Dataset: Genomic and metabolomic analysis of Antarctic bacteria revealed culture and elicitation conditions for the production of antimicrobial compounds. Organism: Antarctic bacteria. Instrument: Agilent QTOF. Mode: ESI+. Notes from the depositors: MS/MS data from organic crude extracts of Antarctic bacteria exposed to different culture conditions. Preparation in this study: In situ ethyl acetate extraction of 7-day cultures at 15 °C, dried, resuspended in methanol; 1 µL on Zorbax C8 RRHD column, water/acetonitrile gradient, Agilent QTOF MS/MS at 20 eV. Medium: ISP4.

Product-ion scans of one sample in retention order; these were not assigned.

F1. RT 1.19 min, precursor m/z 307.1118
strong (>30%): 81.067 157.068 167.072 79.050
medium (5-30%): 205.071 204.062 55.058

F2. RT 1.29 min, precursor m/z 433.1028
strong (>30%): 91.056 68.995 194.092 132.047 111.061 203.027 88.018 153.016 215.069 141.067 119.050
medium (5-30%): 228.852 117.072 94.058 184.059 198.061 127.050 168.066

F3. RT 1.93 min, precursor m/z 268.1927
strong (>30%): 167.071 118.064 91.054 168.078 80.049 65.037 77.038 117.055 166.065
medium (5-30%): 107.060 66.045 129.066 51.022 182.084 139.052 128.062 93.056 169.084

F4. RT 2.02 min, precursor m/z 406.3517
strong (>30%): 70.057 57.063
medium (5-30%): 71.062 86.084 56.044 58.059 102.076 59.064 88.068 84.067 53.030
weak (<5%): 133.080 89.067

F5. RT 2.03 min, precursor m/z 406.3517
strong (>30%): 70.057 57.064
medium (5-30%): 58.058 84.072 59.042 102.077 68.043 55.047 88.067 86.089 126.117
weak (<5%): 198.836 67.048

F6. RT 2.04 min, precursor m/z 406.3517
strong (>30%): 70.058 57.064 88.064
medium (5-30%): 58.058 71.061 53.033 55.048 71.076 146.098 82.054 252.114 56.045
weak (<5%): 74.054

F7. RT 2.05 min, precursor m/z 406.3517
strong (>30%): 70.058 57.063 58.061
medium (5-30%): 72.068 84.069 55.047 71.058 102.079 154.055 93.059 103.087
weak (<5%): 159.082

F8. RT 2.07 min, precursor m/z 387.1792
strong (>30%): 105.059 79.045 77.030
medium (5-30%): 103.042 106.061 88.011 91.046
weak (<5%): 51.017 104.049

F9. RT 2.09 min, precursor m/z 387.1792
strong (>30%): 105.057 79.045 77.029
medium (5-30%): 103.041 106.061 80.047 51.015 91.042
weak (<5%): 65.031

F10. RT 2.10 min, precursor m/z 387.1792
strong (>30%): 105.058 79.045 77.029
medium (5-30%): 103.043 106.060

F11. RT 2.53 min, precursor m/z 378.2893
strong (>30%): 167.071 184.098 168.079 93.056 55.054
medium (5-30%): 107.059 119.058 92.049 183.090 169.084 195.087 185.100 90.033 166.060 108.066 130.061 81.055 57.068

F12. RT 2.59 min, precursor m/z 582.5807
strong (>30%): 57.079 88.090 70.077
medium (5-30%): 71.097 85.115 55.064 102.108 69.082 311.344 97.119 81.083 58.082 95.100

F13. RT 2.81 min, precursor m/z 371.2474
strong (>30%): 339.185
medium (5-30%): 340.188 157.088 182.094 184.112 158.094 325.167 341.193

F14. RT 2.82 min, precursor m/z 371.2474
strong (>30%): 339.185 340.188
medium (5-30%): 157.086 184.111 325.166 341.191
weak (<5%): 182.097 158.093

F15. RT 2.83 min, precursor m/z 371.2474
strong (>30%): 339.184
medium (5-30%): 340.188 157.087 184.113 182.096 158.094 325.166 341.191

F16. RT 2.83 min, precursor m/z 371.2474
strong (>30%): 339.184
medium (5-30%): 340.189 184.112 182.095 157.086 325.161 158.095
weak (<5%): 341.191 185.111

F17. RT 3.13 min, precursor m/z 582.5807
strong (>30%): 57.080 71.098 70.077 88.091
medium (5-30%): 102.108 69.082 106.104 81.082 67.066 55.064 83.098 85.120 89.094
weak (<5%): 311.352 382.400 95.105 86.121

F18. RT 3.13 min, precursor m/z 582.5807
strong (>30%): 57.079 70.077 88.090 71.098
medium (5-30%): 85.115 55.064 102.109 56.067 69.083 89.095
weak (<5%): 106.105 97.118

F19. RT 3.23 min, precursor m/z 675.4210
strong (>30%): 119.084 73.025 85.028 77.038
medium (5-30%): 107.083 317.173 549.315 112.041 378.153 69.033 210.129 70.061 205.195 341.190 71.087 88.019 200.198 133.059

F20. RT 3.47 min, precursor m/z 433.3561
strong (>30%): 208.096 221.105 204.078 206.093 205.084
medium (5-30%): 143.059 207.091 117.056 116.048 194.093 209.103 222.109 191.066 193.086 180.077 219.087 57.067 178.076
